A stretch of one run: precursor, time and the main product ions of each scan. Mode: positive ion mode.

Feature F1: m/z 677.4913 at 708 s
115.085 (13)
129.098 (11)
148.119 (16)
156.078 (23)
165.059 (17)
186.084 (12)
193.088 (44)
199.092 (19)
200.104 (15)
211.095 (16)
219.065 (11)
221.084 (14)
227.129 (11)
233.081 (47)
234.085 (21)
237.079 (11)
239.093 (72)
251.092 (23)
257.104 (17)
279.086 (27)
287.144 (17)
289.137 (23)
297.091 (23)
331.178 (24)
335.215 (16)
507.289 (21)
552.815 (16)
554.458 (16)
561.330 (11)
567.871 (19)
581.413 (11)
619.425 (19)
674.459 (45)
675.444 (20)
675.561 (16)
677.496 (999)

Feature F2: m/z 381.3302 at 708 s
229.151 (54)
281.289 (80)
338.111 (79)
379.190 (58)
381.331 (999)

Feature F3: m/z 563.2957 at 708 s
166.090 (82)
209.128 (57)
282.279 (211)
283.286 (47)
300.291 (65)
315.180 (38)
433.218 (57)
434.258 (60)
435.249 (83)
436.249 (67)
441.317 (52)
447.213 (60)
461.215 (76)
462.239 (43)
463.370 (38)
507.276 (75)
508.280 (40)
534.257 (42)
535.300 (112)
536.284 (52)
538.305 (43)
546.483 (62)
560.496 (51)
561.285 (40)
561.395 (78)
563.301 (999)

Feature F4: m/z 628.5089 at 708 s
113.095 (398)
165.096 (328)
200.105 (999)
247.198 (336)
254.200 (460)
265.882 (476)
304.158 (492)
330.262 (320)
467.375 (297)
485.340 (648)
485.401 (593)
613.511 (359)
625.626 (351)
626.441 (515)
628.508 (718)

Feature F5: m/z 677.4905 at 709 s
124.047 (18)
156.081 (14)
169.087 (18)
170.095 (31)
186.086 (21)
193.084 (53)
199.098 (27)
205.082 (26)
221.084 (30)
230.115 (14)
233.076 (26)
237.072 (19)
238.083 (19)
239.092 (59)
251.094 (14)
259.113 (19)
271.167 (18)
279.085 (28)
280.091 (18)
287.146 (16)
303.142 (23)
336.220 (20)
361.230 (15)
366.303 (17)
421.215 (21)
447.256 (18)
503.249 (22)
503.321 (16)
505.285 (18)
507.291 (20)
567.279 (18)
630.580 (19)
674.454 (25)
674.548 (29)
675.468 (35)
677.496 (999)

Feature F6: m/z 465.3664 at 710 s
110.104 (83)
131.079 (96)
133.097 (131)
150.143 (65)
163.149 (175)
187.148 (61)
191.179 (72)
235.169 (141)
245.224 (94)
254.247 (66)
271.245 (53)
389.339 (63)
407.369 (97)
407.443 (87)
447.406 (65)
462.407 (61)
463.297 (124)
463.371 (108)
465.370 (999)

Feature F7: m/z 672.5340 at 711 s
119.078 (226)
133.091 (159)
146.120 (226)
165.091 (226)
169.129 (250)
198.129 (238)
209.117 (230)
219.101 (230)
223.083 (178)
247.150 (242)
256.154 (210)
291.232 (178)
309.125 (186)
335.217 (182)
396.282 (285)
411.371 (238)
421.245 (226)
456.334 (202)
460.808 (258)
465.331 (234)
505.296 (170)
529.372 (321)
530.383 (274)
560.234 (234)
560.314 (305)
655.536 (190)
656.524 (341)
657.516 (178)
668.620 (309)
669.518 (246)
669.621 (999)
670.427 (174)
670.482 (361)
670.587 (488)
670.624 (531)
672.538 (650)

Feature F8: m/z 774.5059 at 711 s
104.107 (65)
135.122 (69)
231.101 (123)
249.116 (68)
259.091 (97)
262.224 (69)
277.102 (51)
288.162 (82)
295.119 (101)
306.169 (105)
316.154 (62)
332.147 (50)
334.169 (173)
335.163 (91)
349.183 (60)
351.171 (84)
356.152 (90)
374.160 (143)
380.315 (68)
393.340 (64)
462.237 (52)
522.380 (76)
524.340 (127)
602.362 (120)
605.327 (64)
636.470 (76)
659.420 (69)
661.388 (86)
662.383 (117)
714.486 (224)
715.499 (108)
718.452 (88)
718.493 (81)
772.503 (110)
772.609 (95)
774.511 (999)

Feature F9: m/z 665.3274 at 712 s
205.075 (93)
248.129 (72)
250.262 (70)
254.161 (74)
278.285 (86)
282.256 (67)
308.170 (63)
325.163 (101)
352.295 (87)
473.230 (107)
485.231 (81)
487.202 (78)
503.248 (64)
504.248 (74)
515.246 (64)
549.285 (120)
550.293 (72)
559.270 (562)
560.272 (310)
562.349 (72)
577.291 (74)
578.289 (101)
587.267 (209)
588.264 (91)
589.283 (79)
596.867 (72)
619.282 (259)
620.286 (147)
647.588 (93)
647.658 (91)
648.601 (62)
661.481 (73)
662.449 (84)
663.509 (92)
663.583 (81)
665.334 (999)

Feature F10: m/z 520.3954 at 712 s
121.100 (96)
131.087 (64)
149.095 (86)
163.111 (156)
173.095 (85)
190.121 (64)
191.105 (204)
208.134 (53)
232.132 (81)
234.131 (97)
250.146 (327)
251.146 (139)
271.159 (156)
278.144 (75)
279.134 (60)
296.153 (190)
472.393 (85)
517.374 (243)
517.420 (103)
517.821 (90)
520.397 (999)

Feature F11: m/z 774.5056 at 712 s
125.099 (50)
173.085 (55)
203.109 (50)
277.104 (129)
278.116 (50)
288.161 (115)
289.157 (80)
295.116 (86)
296.127 (59)
310.179 (53)
334.160 (152)
337.142 (52)
351.178 (58)
374.160 (70)
408.234 (76)
483.315 (52)
490.374 (60)
495.404 (50)
496.374 (54)
498.385 (50)
524.347 (54)
542.363 (81)
587.483 (51)
602.375 (51)
603.364 (66)
636.470 (67)
659.448 (81)
712.488 (78)
714.490 (123)
742.066 (52)
760.608 (57)
771.555 (63)
772.493 (228)
772.570 (82)
772.603 (184)
774.511 (999)

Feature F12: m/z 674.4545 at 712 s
121.066 (84)
139.104 (95)
164.115 (137)
165.097 (107)
171.069 (95)
193.090 (81)
199.091 (83)
207.125 (89)
215.085 (72)
239.090 (120)
243.067 (86)
244.145 (86)
248.123 (110)
249.136 (75)
294.136 (239)
335.221 (267)
336.219 (119)
366.305 (113)
391.279 (296)
392.273 (123)
421.253 (84)
422.254 (90)
477.319 (129)
502.316 (87)
529.369 (240)
533.375 (74)
621.880 (90)
654.473 (69)
655.529 (89)
656.519 (96)
671.372 (101)
671.484 (162)
671.565 (80)
672.442 (294)
672.537 (317)
674.458 (999)

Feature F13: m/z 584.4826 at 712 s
119.093 (449)
156.077 (333)
157.102 (420)
165.089 (376)
183.118 (398)
195.063 (384)
213.088 (326)
218.161 (369)
221.154 (615)
263.159 (413)
285.202 (456)
287.141 (449)
291.226 (398)
315.181 (500)
399.272 (644)
420.123 (290)
441.321 (941)
445.368 (622)
455.343 (275)
491.402 (485)
511.408 (572)
567.458 (427)
581.263 (311)
581.398 (572)
582.404 (470)
584.485 (999)

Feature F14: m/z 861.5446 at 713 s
149.058 (99)
163.111 (245)
205.124 (101)
219.177 (85)
321.134 (83)
332.191 (93)
415.176 (999)
416.179 (212)
418.183 (83)
471.236 (968)
472.238 (429)
473.242 (91)
527.301 (954)
528.300 (423)
529.309 (214)
563.231 (195)
581.240 (130)
583.365 (120)
619.288 (145)
620.288 (140)
637.301 (338)
638.294 (130)
675.349 (379)
677.371 (82)
693.361 (734)
694.366 (228)
695.371 (116)
731.419 (265)
732.417 (216)
749.424 (675)
750.430 (257)
800.591 (88)
805.483 (82)
858.526 (99)
859.563 (162)
861.551 (381)

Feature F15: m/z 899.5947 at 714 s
117.070 (53)
146.117 (70)
189.132 (50)
203.139 (57)
205.117 (62)
219.174 (876)
220.178 (200)
364.142 (56)
438.832 (50)
509.278 (55)
545.216 (90)
546.216 (46)
547.222 (33)
563.232 (32)
591.263 (67)
595.891 (50)
605.237 (109)
606.244 (126)
624.264 (87)
681.436 (40)
682.428 (37)
695.339 (52)
705.431 (32)
897.697 (64)
899.604 (999)

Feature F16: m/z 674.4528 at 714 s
121.059 (122)
177.095 (99)
199.098 (107)
230.113 (195)
262.258 (111)
266.134 (180)
293.166 (103)
294.130 (162)
295.142 (83)
335.223 (146)
336.232 (140)
344.121 (152)
391.281 (199)
411.179 (126)
417.290 (111)
421.254 (146)
422.261 (111)
442.272 (118)
445.276 (91)
468.250 (99)
502.306 (91)
529.368 (357)
549.280 (87)
630.469 (97)
655.530 (136)
670.609 (109)
671.425 (136)
671.478 (128)
671.598 (87)
672.488 (154)
672.540 (350)
672.617 (253)
674.460 (999)

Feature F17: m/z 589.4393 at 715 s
111.042 (18)
141.052 (9)
149.057 (17)
151.043 (26)
156.076 (55)
165.060 (11)
167.071 (20)
186.088 (28)
193.045 (17)
195.070 (16)
211.060 (20)
213.074 (18)
215.088 (10)
219.222 (13)
243.117 (14)
269.145 (14)
304.150 (16)
311.258 (13)
337.156 (34)
338.164 (15)
367.137 (18)
368.132 (15)
377.196 (29)
378.196 (15)
399.279 (13)
419.243 (16)
463.301 (27)
479.255 (23)
481.280 (13)
511.406 (11)
557.461 (10)
586.514 (17)
587.414 (12)
587.474 (21)
587.521 (30)
589.444 (999)

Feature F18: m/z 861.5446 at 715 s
149.058 (108)
163.111 (246)
219.175 (196)
323.185 (59)
415.176 (916)
416.179 (235)
471.238 (999)
472.240 (318)
473.240 (72)
527.301 (985)
528.302 (262)
529.312 (69)
563.229 (179)
564.225 (95)
581.241 (83)
582.237 (60)
583.361 (63)
584.374 (72)
619.294 (190)
620.294 (77)
637.302 (241)
638.298 (88)
675.353 (134)
676.359 (176)
693.366 (658)
694.368 (372)
695.371 (99)
731.409 (307)
732.414 (140)
749.427 (529)
750.424 (190)
751.424 (114)
843.543 (69)
858.537 (83)
859.552 (109)
861.557 (135)

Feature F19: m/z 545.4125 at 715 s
112.049 (25)
155.075 (15)
157.085 (19)
175.153 (31)
199.088 (32)
210.184 (25)
227.215 (18)
293.141 (35)
333.166 (48)
347.181 (33)
419.271 (43)
459.320 (16)
478.817 (25)
537.128 (25)
543.385 (41)
545.418 (999)

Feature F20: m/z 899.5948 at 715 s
115.051 (22)
146.117 (32)
203.143 (21)
219.175 (999)
220.121 (25)
220.177 (116)
269.148 (21)
281.100 (26)
517.219 (41)
545.217 (41)
550.226 (28)
573.203 (21)
579.327 (26)
591.258 (36)
591.303 (31)
605.240 (75)
606.240 (71)
623.243 (28)
624.254 (21)
681.435 (34)
682.435 (38)
869.565 (26)
897.603 (23)
897.708 (26)
899.601 (548)

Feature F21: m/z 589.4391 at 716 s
105.071 (11)
127.036 (24)
128.115 (10)
134.107 (11)
141.051 (15)
147.043 (13)
156.074 (21)
175.043 (15)
186.088 (31)
193.047 (15)
199.092 (16)
211.062 (16)
213.080 (13)
217.232 (11)
219.174 (11)
250.183 (18)
289.264 (12)
307.120 (14)
335.260 (19)
337.164 (16)
372.129 (11)
377.193 (12)
421.246 (14)
463.298 (39)
464.311 (16)
479.255 (26)
503.327 (15)
538.835 (10)
569.456 (13)
571.655 (11)
586.455 (12)
586.504 (18)
587.399 (11)
587.463 (25)
587.510 (40)
589.443 (999)

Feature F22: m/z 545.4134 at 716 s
112.046 (18)
128.048 (26)
142.059 (27)
155.072 (23)
171.063 (24)
199.093 (29)
210.188 (40)
211.196 (18)
227.217 (35)
293.135 (45)
334.168 (27)
347.177 (17)
348.179 (19)
365.324 (25)
419.278 (39)
420.287 (18)
427.269 (23)
445.150 (26)
459.308 (20)
542.840 (20)
543.442 (15)
545.416 (999)

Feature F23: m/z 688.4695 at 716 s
177.094 (58)
187.074 (101)
189.091 (54)
205.086 (299)
207.102 (77)
210.070 (52)
223.097 (97)
233.080 (210)
251.092 (999)
252.095 (87)
269.101 (311)
290.139 (48)
317.170 (81)
325.165 (81)
347.150 (57)
352.278 (45)
404.203 (62)
407.169 (59)
497.317 (83)
498.335 (46)
516.334 (44)
519.292 (141)
520.300 (60)
571.402 (75)
574.344 (50)
575.357 (59)
576.349 (83)
579.314 (90)
628.461 (78)
631.416 (199)
632.419 (82)
685.494 (52)
686.353 (49)
686.461 (140)
686.524 (53)
688.474 (484)

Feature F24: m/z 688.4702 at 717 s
159.080 (54)
161.096 (45)
177.091 (57)
187.074 (184)
189.090 (64)
205.087 (357)
215.068 (117)
223.096 (89)
224.103 (40)
233.082 (419)
234.145 (41)
251.093 (999)
252.096 (150)
269.103 (536)
270.104 (72)
307.155 (43)
308.149 (82)
325.165 (157)
347.149 (47)
404.206 (40)
407.170 (78)
459.270 (132)
497.313 (63)
516.326 (68)
517.337 (42)
519.295 (228)
520.296 (60)
571.396 (110)
576.356 (110)
577.353 (42)
579.311 (114)
628.454 (78)
631.417 (280)
632.424 (115)
686.459 (167)
688.474 (367)

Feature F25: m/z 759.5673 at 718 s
144.101 (94)
184.073 (235)
236.147 (444)
266.304 (56)
305.147 (40)
335.269 (59)
377.224 (41)
397.333 (83)
407.319 (55)
448.914 (54)
474.373 (102)
479.343 (39)
480.383 (38)
482.376 (84)
484.403 (215)
496.306 (46)
496.360 (96)
497.365 (41)
498.380 (310)
500.399 (296)
502.408 (439)
503.417 (38)
518.310 (53)
526.415 (38)
535.326 (107)
629.484 (46)
647.446 (371)
648.460 (70)
673.533 (38)
756.578 (162)
757.516 (37)
757.578 (108)
759.574 (999)

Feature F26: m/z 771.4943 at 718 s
237.151 (114)
260.164 (118)
270.150 (164)
288.155 (113)
306.170 (108)
316.150 (148)
332.146 (88)
334.166 (323)
335.165 (142)
339.104 (75)
352.175 (81)
380.320 (81)
395.129 (80)
408.226 (82)
439.390 (110)
455.395 (89)
490.237 (110)
493.271 (75)
503.409 (84)
519.303 (117)
521.304 (170)
542.337 (160)
602.373 (93)
654.468 (88)
658.426 (79)
679.523 (112)
692.515 (94)
714.489 (220)
715.492 (130)
751.498 (144)
752.525 (99)
768.534 (436)
768.607 (85)
769.420 (77)
769.536 (249)
771.504 (999)

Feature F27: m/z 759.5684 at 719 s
144.101 (88)
175.116 (40)
184.073 (303)
185.078 (52)
200.127 (42)
236.148 (494)
237.156 (34)
247.162 (40)
357.140 (47)
379.199 (38)
474.372 (56)
478.355 (34)
480.365 (95)
481.367 (48)
482.379 (94)
484.399 (117)
495.351 (40)
496.361 (102)
498.379 (339)
499.384 (42)
500.392 (218)
501.393 (54)
502.409 (771)
503.410 (42)
535.325 (63)
603.524 (40)
647.446 (206)
648.455 (94)
649.465 (79)
674.546 (34)
743.563 (38)
756.572 (117)
757.413 (45)
757.499 (79)
757.575 (120)
759.576 (999)

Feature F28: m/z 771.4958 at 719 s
184.070 (336)
242.153 (132)
243.153 (206)
271.151 (194)
277.107 (183)
288.159 (224)
288.220 (196)
290.178 (155)
304.150 (138)
305.164 (142)
306.166 (222)
316.155 (159)
332.144 (216)
334.168 (381)
335.172 (154)
352.179 (233)
353.191 (136)
376.177 (128)
480.281 (177)
491.270 (220)
493.375 (128)
521.307 (196)
542.338 (154)
602.367 (280)
603.367 (190)
652.455 (208)
654.477 (278)
662.394 (136)
714.493 (535)
715.490 (155)
767.647 (229)
768.528 (243)
768.584 (299)
769.531 (563)
769.621 (192)
771.506 (999)

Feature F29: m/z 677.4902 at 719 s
237.108 (45)
238.219 (45)
248.128 (42)
250.148 (44)
251.089 (86)
252.152 (49)
266.142 (48)
293.171 (71)
294.131 (81)
295.182 (39)
353.167 (54)
366.303 (44)
417.314 (63)
421.251 (174)
422.270 (55)
431.238 (53)
479.258 (65)
491.211 (43)
493.246 (39)
494.268 (41)
503.243 (404)
504.245 (54)
549.286 (301)
550.284 (205)
565.266 (55)
569.347 (39)
575.261 (42)
593.277 (999)
593.369 (83)
594.279 (228)
607.285 (55)
635.292 (141)
636.295 (49)
674.460 (175)
675.462 (321)
677.493 (603)

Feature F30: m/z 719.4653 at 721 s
116.070 (109)
144.105 (85)
184.071 (183)
199.189 (121)
222.131 (119)
238.227 (126)
252.275 (126)
378.301 (607)
379.301 (196)
380.315 (83)
392.281 (113)
421.202 (126)
460.400 (912)
461.396 (175)
462.399 (117)
549.317 (94)
589.336 (128)
607.345 (117)
608.352 (85)
646.407 (81)
715.535 (85)
716.506 (179)
716.587 (175)
716.946 (85)
717.459 (130)
717.530 (117)
719.469 (999)

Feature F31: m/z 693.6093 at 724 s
116.070 (58)
135.115 (64)
177.085 (45)
187.073 (69)
189.092 (52)
205.084 (153)
206.089 (36)
211.060 (41)
223.097 (51)
233.080 (68)
237.217 (45)
251.091 (370)
252.093 (95)
253.096 (35)
269.107 (68)
281.136 (36)
293.089 (34)
296.257 (35)
325.125 (34)
352.285 (131)
353.285 (50)
354.664 (35)
380.313 (76)
381.324 (47)
511.302 (36)
519.304 (108)
571.406 (50)
610.471 (36)
631.415 (36)
689.492 (48)
690.477 (87)
690.613 (57)
691.122 (35)
691.439 (999)
691.509 (389)
693.613 (398)

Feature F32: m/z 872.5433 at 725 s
135.116 (48)
275.245 (85)
280.171 (64)
298.175 (59)
308.173 (73)
314.350 (61)
317.182 (47)
326.169 (151)
344.180 (104)
345.189 (53)
354.173 (48)
355.174 (90)
372.179 (117)
390.187 (226)
477.265 (66)
506.276 (64)
576.465 (40)
593.269 (59)
594.287 (57)
605.402 (68)
700.417 (70)
701.439 (57)
752.503 (40)
754.525 (49)
794.656 (44)
812.536 (144)
813.550 (167)
814.528 (92)
814.572 (63)
837.691 (56)
856.714 (61)
869.601 (70)
870.549 (59)
872.549 (999)

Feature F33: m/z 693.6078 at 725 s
116.071 (48)
135.117 (63)
171.081 (43)
177.090 (62)
182.081 (38)
185.201 (41)
189.093 (40)
205.083 (189)
206.092 (43)
207.096 (53)
223.096 (84)
233.082 (154)
234.082 (75)
251.092 (384)
252.099 (47)
265.259 (41)
269.101 (57)
316.162 (43)
325.165 (126)
352.281 (159)
354.286 (51)
368.284 (49)
380.315 (62)
459.276 (66)
479.285 (43)
519.286 (49)
566.376 (41)
631.416 (91)
632.447 (86)
633.453 (39)
673.617 (39)
689.480 (97)
690.497 (85)
691.441 (999)
691.515 (484)
693.612 (589)

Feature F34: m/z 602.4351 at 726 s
105.067 (54)
133.063 (121)
151.074 (86)
161.059 (167)
179.071 (130)
189.056 (102)
197.082 (73)
207.066 (359)
208.070 (72)
225.076 (999)
226.080 (117)
269.093 (52)
281.136 (140)
299.145 (163)
321.131 (133)
332.191 (95)
360.179 (52)
376.172 (62)
377.199 (46)
378.194 (55)
411.274 (117)
412.271 (44)
421.446 (63)
433.256 (274)
434.259 (49)
439.453 (55)
488.292 (144)
490.312 (138)
491.316 (86)
493.274 (142)
523.398 (49)
545.381 (381)
546.385 (115)
599.433 (52)
600.423 (182)
602.439 (903)

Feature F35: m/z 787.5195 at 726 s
147.121 (132)
184.074 (180)
236.150 (211)
254.152 (261)
255.137 (165)
272.173 (184)
273.177 (136)
291.127 (149)
300.156 (162)
301.163 (171)
313.274 (143)
318.174 (228)
319.169 (259)
328.156 (228)
346.165 (650)
347.172 (351)
365.176 (215)
420.232 (180)
463.352 (171)
498.376 (323)
499.378 (173)
526.414 (224)
528.429 (364)
529.419 (211)
614.373 (288)
615.370 (241)
666.470 (182)
674.391 (151)
675.400 (180)
726.499 (422)
727.495 (534)
728.510 (237)
784.580 (193)
784.646 (173)
785.600 (198)
787.518 (999)

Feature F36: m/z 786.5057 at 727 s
137.134 (36)
184.073 (103)
227.144 (39)
236.146 (38)
254.153 (103)
272.163 (40)
273.152 (37)
282.147 (53)
291.120 (39)
300.160 (184)
318.171 (138)
319.168 (49)
328.151 (69)
329.153 (63)
346.167 (361)
347.167 (56)
364.176 (59)
404.218 (34)
420.236 (50)
498.374 (71)
499.381 (40)
526.406 (48)
528.429 (62)
531.289 (86)
554.357 (52)
614.366 (83)
666.467 (59)
667.468 (51)
668.485 (40)
670.419 (36)
674.393 (74)
726.490 (192)
727.508 (66)
783.511 (35)
784.587 (38)
786.511 (999)

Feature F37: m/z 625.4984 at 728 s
95.082 (47)
115.086 (59)
169.046 (98)
203.144 (44)
311.298 (58)
338.333 (62)
340.360 (63)
359.201 (70)
394.253 (39)
519.247 (59)
604.606 (49)
611.504 (40)
622.403 (68)
622.625 (58)
623.373 (45)
623.481 (264)
625.499 (999)

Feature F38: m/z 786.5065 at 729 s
122.095 (25)
144.099 (35)
236.149 (21)
254.154 (44)
255.137 (23)
273.154 (21)
282.146 (84)
284.156 (31)
300.157 (117)
302.169 (25)
305.144 (29)
318.170 (117)
328.153 (94)
329.158 (21)
346.164 (201)
347.165 (99)
364.171 (35)
402.224 (27)
443.223 (23)
480.369 (21)
498.375 (38)
503.240 (24)
528.423 (38)
554.341 (34)
555.351 (27)
593.402 (21)
614.369 (130)
615.369 (33)
666.472 (27)
667.474 (30)
675.388 (58)
726.491 (122)
727.503 (79)
783.527 (25)
783.569 (51)
786.512 (999)

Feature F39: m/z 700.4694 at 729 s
104.108 (40)
122.104 (56)
173.096 (52)
228.134 (51)
246.147 (47)
256.135 (76)
267.079 (39)
274.143 (70)
282.158 (37)
285.090 (50)
291.177 (57)
302.139 (93)
303.141 (76)
311.301 (42)
317.168 (50)
320.150 (264)
321.151 (52)
327.917 (57)
416.200 (63)
417.215 (48)
526.501 (39)
528.330 (156)
529.331 (115)
585.398 (50)
588.359 (56)
595.272 (40)
640.453 (184)
641.460 (91)
696.645 (42)
697.506 (85)
697.633 (76)
698.333 (51)
698.506 (49)
698.577 (61)
698.680 (35)
700.476 (999)

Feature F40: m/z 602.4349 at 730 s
95.086 (24)
111.041 (24)
121.105 (47)
127.034 (40)
161.059 (81)
179.071 (45)
181.089 (25)
188.052 (26)
207.066 (240)
208.068 (43)
215.090 (45)
225.076 (311)
243.086 (47)
279.216 (34)
281.135 (58)
361.174 (41)
375.228 (29)
376.245 (24)
377.187 (46)
378.186 (72)
379.194 (33)
421.433 (52)
433.254 (98)
434.253 (37)
488.290 (79)
489.303 (38)
490.313 (307)
491.317 (85)
493.275 (225)
494.288 (27)
517.471 (36)
523.400 (27)
545.377 (102)
546.376 (32)
600.426 (102)
602.442 (999)

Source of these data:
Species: Cyanobacteria
MS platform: maXis
Preparation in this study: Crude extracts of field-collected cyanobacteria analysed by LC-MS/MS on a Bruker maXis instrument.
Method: maXis LC-MS/MS
Material: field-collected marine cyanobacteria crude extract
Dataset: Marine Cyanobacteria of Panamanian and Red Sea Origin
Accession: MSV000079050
